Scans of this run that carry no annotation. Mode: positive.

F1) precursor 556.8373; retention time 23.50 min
strong (>30%): 105.0662
medium (5-30%): 91.0541 100.0629 103.0514 107.0814 110.0532 118.0790 119.0781 121.0677 128.1047 133.0836 259.1959 270.0251 276.1346 286.1528 287.0963 289.1637 290.0320 295.1820 300.1374 307.1263 309.2637 311.2851 316.1198 327.1765 343.1431 349.2523 371.2358 373.2250 412.1298 419.0936 431.3307 442.3375 464.2676 549.2272 554.2996

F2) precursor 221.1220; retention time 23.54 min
strong (>30%): 91.0486 103.0495 118.0598 121.0633 122.0621 132.0534 133.0938 179.1052
medium (5-30%): 115.0277 143.0499

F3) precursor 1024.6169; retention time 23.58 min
strong (>30%): 105.0681 1024.6168
medium (5-30%): 106.0705 133.0843 373.2130
weak (<5%): 103.0496 117.0857 131.0829 295.1600 327.1696 374.2211 417.2493 485.2879 1007.5760 1008.5899

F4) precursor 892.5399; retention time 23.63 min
strong (>30%): 96.0398 105.0738 107.0560 117.0941 120.0961 130.0406 133.0759 272.0151 300.1353 358.2487 367.0125 374.2659 391.1136 417.2159 421.4411 436.8627 455.2224 456.3058 460.2340 464.9323 487.1741 496.2028 501.3666 514.2244 541.1243 550.3138 559.3101 564.3187 583.3754 600.3308 625.0599 663.1699 718.5208 762.6479 876.5224 877.5408

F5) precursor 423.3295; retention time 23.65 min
strong (>30%): 95.0818 99.0404 101.0161 107.0807 133.0829 143.0831 144.0464 259.1694 271.0278 277.2305 296.2899 305.1095 309.0792 327.3175 334.1292 355.2480 364.1876 370.6508 373.2670 384.1559 391.0604 405.3135 421.3874
medium (5-30%): 149.0252 269.2218 292.0606 306.0960 308.1385 312.0125 336.2093 369.3089 371.2635 373.1100 386.2699 390.2863 391.2830

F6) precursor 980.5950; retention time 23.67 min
strong (>30%): 105.0683 980.5950
medium (5-30%): 106.0755 133.0897 374.2212 964.5634 965.5499
weak (<5%): 121.0630 131.0644 329.1795 963.5488

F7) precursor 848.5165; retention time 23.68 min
strong (>30%): 105.0686 106.0703 832.5027 848.5160
medium (5-30%): 91.0562 107.0809 131.0846 147.0782 270.0512 277.1860 313.2013 329.1865 332.1851 338.1290 355.0605 413.2048 417.2240 428.1721 444.1295 446.2505 454.0901 459.3705 479.2683 494.2852 520.2007 527.3625 554.2716 590.1725 603.3324 611.4827 631.2020 697.4379 754.9729 764.6257 831.4860 833.4959

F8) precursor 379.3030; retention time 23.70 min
strong (>30%): 104.0591 107.0699 109.1004 171.0034 295.2094 297.1543 302.1770 304.2373 318.2565 321.1478 327.2714 331.2161 332.1622 335.2080 338.1728 339.1616 340.3436 341.2135 343.2028 344.2205 345.1682 346.1485 350.8171 360.3002 361.1145 362.2049 364.1640 377.2686 377.4458
medium (5-30%): 107.8884 300.8852 305.1324 337.2779 357.8699 361.2500 376.7350

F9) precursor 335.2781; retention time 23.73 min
strong (>30%): 105.0581 117.0676 121.0966 133.0910 262.1369 280.1388 288.0538 293.1978 301.2137 302.2048 319.2636
medium (5-30%): 97.8846 164.9817 183.1182 261.1826 263.2193 265.2011 267.9938 278.7437 307.1710 317.2007 318.1373 318.2360 333.0328 333.1919

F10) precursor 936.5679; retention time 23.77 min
strong (>30%): 105.0668
medium (5-30%): 106.0726 130.0450 266.1492 328.1964 345.3267 373.2072 374.2089 413.2694 414.2953 427.1100 435.2281 533.2936 549.3383 612.3469 666.4291 816.4828 920.5303 921.5482 922.5877 936.5682
weak (<5%): 102.0442 131.1127 134.0908 269.1469 271.1500 356.2669 375.2256 391.2430 409.2833 465.3248 484.1960 544.5552 547.4464 625.4035 627.2877

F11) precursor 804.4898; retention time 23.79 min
strong (>30%): 105.0667 788.4656 804.4823
medium (5-30%): 103.0501 106.0720 121.0625 147.0780 373.2180 374.2209 398.1075 684.4053 787.4641 789.4657
weak (<5%): 129.0693 131.0784 133.0856 150.0928 307.2707 323.2908 327.2241 338.1458 353.2207 371.1949 375.2380 393.2664 397.2355 413.2550 417.3188 505.2744 507.3424 523.2795 549.3298 593.3620 594.3196 617.4894 683.4023

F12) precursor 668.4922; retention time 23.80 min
strong (>30%): 307.2617 633.4566 668.4962
medium (5-30%): 99.0414 308.2606 325.2719 371.2320 634.4630 635.4697 651.4759 652.4718
weak (<5%): 95.0797 105.0736 109.0999 133.0886 326.2780 355.2546 372.2238 439.3535 665.4880

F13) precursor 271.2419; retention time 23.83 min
strong (>30%): 105.0660 107.0830 119.0867 120.0899 149.1339
medium (5-30%): 92.0569 95.0595 96.0762 106.0770 109.1011 115.0609 116.0483 121.1067 123.1242 124.1195 129.0611 144.0968 145.0972
weak (<5%): 106.9633 111.0400

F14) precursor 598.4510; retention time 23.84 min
strong (>30%): 291.2473 331.2549 581.4343 598.4436
medium (5-30%): 99.0770 105.0641 117.0815 130.0356 157.1176 263.1073 270.0284 284.1459 292.2553 293.2043 297.2170 305.2365 310.0936 313.2047 334.2218 341.3117 349.2472 371.2271 398.3042 398.4185 409.1328 424.2713 450.1542 457.3230 463.2442 522.8622 538.2983 541.3921 579.3073 582.4387 583.4191 596.3790

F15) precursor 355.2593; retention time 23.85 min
strong (>30%): 91.0543 94.0719 97.0642 105.0759 107.0889 109.0659 119.0894 129.0642 133.0826 137.1289 259.2556 261.1888 276.2743 280.2543 291.2374 292.1392 300.1339 306.1809 319.2266 319.3560 321.2222 326.2513 338.2561 353.2264
medium (5-30%): 117.0601 131.0752 255.2007 271.1634 282.2248 285.2022 286.2036 287.2174 313.1855 320.2498 323.2601 324.1411

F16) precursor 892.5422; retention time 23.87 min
strong (>30%): 105.0667 877.5125
medium (5-30%): 87.0441 106.0779 107.0562 121.0598 122.0601 127.0856 130.0399 131.0812 133.0819 134.0767 269.1972 281.1949 316.0850 329.1864 345.1877 373.2190 435.1643 447.2975 467.1759 496.7810 510.8553 527.3749 537.3359 549.3265 565.4990 576.4055 600.3472 645.9464 843.0511 876.5341 878.5585 888.0615 888.4317 892.5534

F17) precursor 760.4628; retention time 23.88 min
strong (>30%): 105.0696 743.4355 760.4607
medium (5-30%): 121.0617 147.0771 373.2107 639.3691 744.4351 745.4462
weak (<5%): 103.0521 106.0721 119.0731 131.0830 133.0801 269.1503 270.0372 283.1711 310.1926 312.1827 313.1643 327.1822 375.2182 397.2428 399.2045 401.2276 417.2244 419.2327 465.2831 489.2753 549.3002 640.3891 655.3905 699.4093 742.7589 757.4840 758.5459

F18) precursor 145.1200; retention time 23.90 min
strong (>30%): 112.0158 113.0230 126.0313
medium (5-30%): 114.0191
weak (<5%): 97.9964 136.0550

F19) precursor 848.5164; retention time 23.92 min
strong (>30%): 105.0682 832.4922
medium (5-30%): 106.0706 373.2113 831.4869 833.5032 834.4805 848.5118
weak (<5%): 121.0676 133.0822 374.2196 417.2411 727.4265 728.4194

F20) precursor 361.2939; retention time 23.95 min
strong (>30%): 105.0320 359.2219
medium (5-30%): 103.0552 106.0318 111.0462 115.0517 131.0764 153.0534 293.1874 306.1819 319.2493 330.1422 342.1110 343.0554
weak (<5%): 95.0839 107.0378 155.0757 164.0762 263.1758 266.2036 278.2089 279.2488 286.1339 288.2592 307.9513 314.1379 317.2404 318.1372 325.2838 326.0806 331.2123 345.1823 351.0670 351.8979 357.2192 358.9065

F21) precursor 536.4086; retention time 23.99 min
strong (>30%): 307.2621
medium (5-30%): 308.2675 325.2768 501.3838
weak (<5%): 99.0419 309.2698

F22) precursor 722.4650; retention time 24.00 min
strong (>30%): 722.4567
medium (5-30%): 91.0516 121.0727 125.0013 184.0680 291.2317 335.2361 413.2633 703.4464 719.4476 720.4863
weak (<5%): 106.0710 136.1102 145.0665 271.1495 309.1850 312.2109 327.2333 331.1834 341.0860 343.1175 351.1436 426.2965 452.1140 491.2953 515.2842 530.3420 547.4020 553.3264 565.2196 636.3963 659.3519 685.1899 685.3832 702.4131 718.7382

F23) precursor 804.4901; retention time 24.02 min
strong (>30%): 105.0680 788.4659 804.4877
medium (5-30%): 106.0712 373.2148 374.2165 683.3980 684.3993 787.4667 789.4698
weak (<5%): 121.0622 131.0834 309.1875 417.2334

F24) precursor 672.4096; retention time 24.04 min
strong (>30%): 105.0685 551.3240 655.3790 656.3867 672.4102
medium (5-30%): 103.0518 106.0757 121.0663 133.0809 269.1505 313.1742 373.2076 374.2191 447.2494 507.2902 552.3304 657.3902
weak (<5%): 113.0563 147.0790 148.0905 307.2657 309.1897 315.1794 359.1898 397.3121 423.3430 445.2417 448.2539 450.3731 461.2595 463.2708 670.4260

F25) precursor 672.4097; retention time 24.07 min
strong (>30%): 105.0680 551.3209 655.3829 672.4037
medium (5-30%): 103.0502 106.0704 121.0595 308.2628 373.2169 374.2164 445.2607 447.2555 552.3287 656.3839 657.4039
weak (<5%): 131.0821 133.0935 307.2794 309.2022 329.1897 353.2181 417.2533 448.2602 507.2789 553.3317 611.3572

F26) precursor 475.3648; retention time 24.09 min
strong (>30%): 105.0679 111.0767 307.2547 337.2072
medium (5-30%): 101.0505 119.0414 259.0966 267.0899 269.1781 300.9966 304.0103 308.2732 309.2838 310.1671 318.1178 320.1292 338.0986 343.1956 346.1524 356.1908 357.2488 359.2096 360.1570 371.2675 380.1093 395.2849 420.2759 436.1391 437.2081 439.3018 441.3282 457.2864 458.0980 458.1920 472.4011 473.3008

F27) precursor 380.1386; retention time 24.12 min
strong (>30%): 380.1379
medium (5-30%): 293.1080 320.1172 321.1179
weak (<5%): 105.0628 115.0518 292.0975 294.1109 295.1182 311.2596 318.0948 319.1089 322.1224 333.1167 336.1194 350.1245 353.1243

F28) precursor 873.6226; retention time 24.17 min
strong (>30%): 337.2476 338.2474 412.3060 413.2779 576.3802 577.3568 857.6009 858.6061
medium (5-30%): 125.0542 194.2373 211.8863 274.0724 292.2082 303.1940 329.2722 339.2610 344.1327 355.1349 380.1443 414.2912 431.2791 435.2379 468.1991 472.4146 533.2290 535.1840 542.2086 557.2419 578.3103 663.2732 704.7504 731.2020 817.4935 841.5809 856.5657 859.5791

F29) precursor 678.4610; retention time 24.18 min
strong (>30%): 350.1337 518.3120 537.4832
medium (5-30%): 117.0793 119.0829 121.0982 286.6838 291.2333 295.1271 296.1393 307.2569 311.2735 316.1142 321.1392 324.1125 327.2076 330.8492 335.2435 338.1271 342.7587 347.1935 353.2080 379.2508 380.1360 451.2301 459.2661 467.2075 519.3144 529.3509 532.3248 538.4910 663.4618 671.4155 675.3741 675.5267 676.4642

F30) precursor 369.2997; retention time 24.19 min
strong (>30%): 93.0615 95.0878 101.0542 105.0668 107.0626 108.0853 109.0961 111.0325 112.0845 123.0971 127.1006 144.0978 158.9618 256.1043 265.1553 267.2007 268.2978 289.2439 297.0876 299.2608 305.2422 307.2714 313.0136 314.1653 319.1665 324.3167 325.2069 325.3332 326.4016 335.2191 337.1922 350.2933 352.2916 353.2479 367.2977
medium (5-30%): 273.2011

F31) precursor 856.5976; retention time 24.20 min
strong (>30%): 296.2365 337.2408 343.1325 353.0852 380.1619 413.2866 547.2401 559.8176 661.6447 821.5930
medium (5-30%): 321.0845 344.1407 355.2510 357.2777 367.1241 414.3139 447.1885 463.2970 479.1943 481.3196 481.4431 501.1869 557.1935 560.3751 620.4297 643.2028 664.2913 697.3140 709.4719 719.6208 722.4593 723.3911 799.3293 840.4212 841.4576 843.6477

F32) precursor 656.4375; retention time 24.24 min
strong (>30%): 321.1465 343.1286
medium (5-30%): 105.0748 291.2234 309.1850 322.1506 323.1475 330.7442 335.2577 344.1230 345.1690 359.0982 362.1697 384.1480 505.3169
weak (<5%): 109.1004 119.0698 123.1162 183.1429 275.1757 327.1982 329.1865 331.1716 351.2715 357.2047 412.3711 447.2414 472.3331 495.2129 507.2412 547.5122 551.3314 574.0783 618.1571 620.3024 648.4200

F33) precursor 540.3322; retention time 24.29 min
strong (>30%): 105.0696 315.1810 316.1787 419.2446
medium (5-30%): 91.0526 103.0492 106.0653 121.0701 133.0821 142.1182 147.0793 308.2722 313.1736 343.1215 373.2075 399.2428 420.2619 523.3011 524.2900 538.3249 540.3282
weak (<5%): 52.9081 110.0566 130.0482 288.1223 299.1596 302.1241 307.2668 317.2053 349.1677 355.1093 365.3705 421.2334 474.3010 478.1212 501.4148

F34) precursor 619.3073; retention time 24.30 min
strong (>30%): 321.1483 362.1656
medium (5-30%): 105.0372 322.1392 339.1620 517.3005 603.4033 617.4928
weak (<5%): 104.0869 105.0854 125.0952 273.7794 277.2066 286.1137 299.0751 300.0782 317.1885 317.2812 341.2931 345.2427 353.1289 356.3288 363.1892 367.1679 400.2289 432.3493 439.2093 442.3586 452.1445 463.2842 534.2957 547.3195 569.3120 601.2113 604.4106 610.4048

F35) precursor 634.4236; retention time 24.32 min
strong (>30%): 321.1470 362.1736
medium (5-30%): 121.0642 125.0923 127.0354 253.1079 291.2253 293.2143 309.1873 316.1935 317.1494 322.1441 337.1158 338.1111 339.1593 343.1341 343.2245 350.1298 353.2339 355.2330 359.0871 374.7569 378.1287 380.2677 384.1710 399.2489 432.2422 441.2804 471.1414 497.3234 554.3529 571.0983 577.3073 618.2447 618.4311 632.3517

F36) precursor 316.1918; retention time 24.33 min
strong (>30%): 93.0556 121.0610 136.0926 254.0774 261.2210 263.2202 279.2281 282.2361 284.0959 297.1971 298.2880 299.2008 300.1950 312.3473 314.3621
medium (5-30%): 104.9399 105.1222 206.0981 258.2563 288.2184 299.0053 305.1852 314.6747

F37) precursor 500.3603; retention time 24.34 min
strong (>30%): 107.0825 115.0383 123.0807 131.0460 260.0983 263.2443 264.1279 269.0999 273.1727 291.3484 307.2579 321.1968 326.0937 327.1925 327.2880 333.1593 339.2117 351.2296 352.1440 361.2364 365.3024 371.2420 381.2349 418.2621 464.2808 465.3671 484.4105 497.3901 498.3685 500.3635
medium (5-30%): 126.0441 271.1544 286.1794 303.2404 459.3491 486.2612

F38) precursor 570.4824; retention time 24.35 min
strong (>30%): 570.4769
medium (5-30%): 100.0710 154.0861 274.1748 414.2993 553.4508
weak (<5%): 105.0743 108.0762 119.0830 129.0723 270.0305 272.1549 279.0692 284.1770 292.1290 299.1591 324.1456 336.2596 355.1550 355.2519 359.0925 363.1475 364.1703 379.2227 395.2890 403.2633 454.2810 473.2818 481.2969 533.4053 535.3347 537.0964 537.2634 550.3004 552.4598 568.2764

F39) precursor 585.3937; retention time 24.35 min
strong (>30%): 414.3023 415.3004
medium (5-30%): 105.0755 135.1107 269.1301 291.2372 312.1788 313.1672 324.1096 339.2762 347.2077 359.2061 397.2060 416.3070 463.2782 464.2816 549.4963 567.3411
weak (<5%): 95.0789 106.0735 107.0424 119.0604 124.1196 145.0979 267.1277 283.2514 284.1989 300.1249 302.0669 306.2020 357.1436 360.2070 414.8695 528.1389 549.3392 568.3289

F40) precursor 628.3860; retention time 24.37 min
strong (>30%): 105.0683 507.2937 611.3547
medium (5-30%): 106.0716 133.0822 313.1739 373.2131 403.2349 508.2938 612.3576 613.3733 628.3837
weak (<5%): 103.0535 131.0807 269.1480 314.1776 315.1830 404.2397 419.2395 509.2997

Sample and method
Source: Bacillus subtilis
MS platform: micrOTOF-Q II
Medium: A1 liquid medium
Insecticidal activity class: A
Extract: ethyl acetate
Method: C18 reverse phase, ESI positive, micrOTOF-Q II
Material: bacterial culture extract
Data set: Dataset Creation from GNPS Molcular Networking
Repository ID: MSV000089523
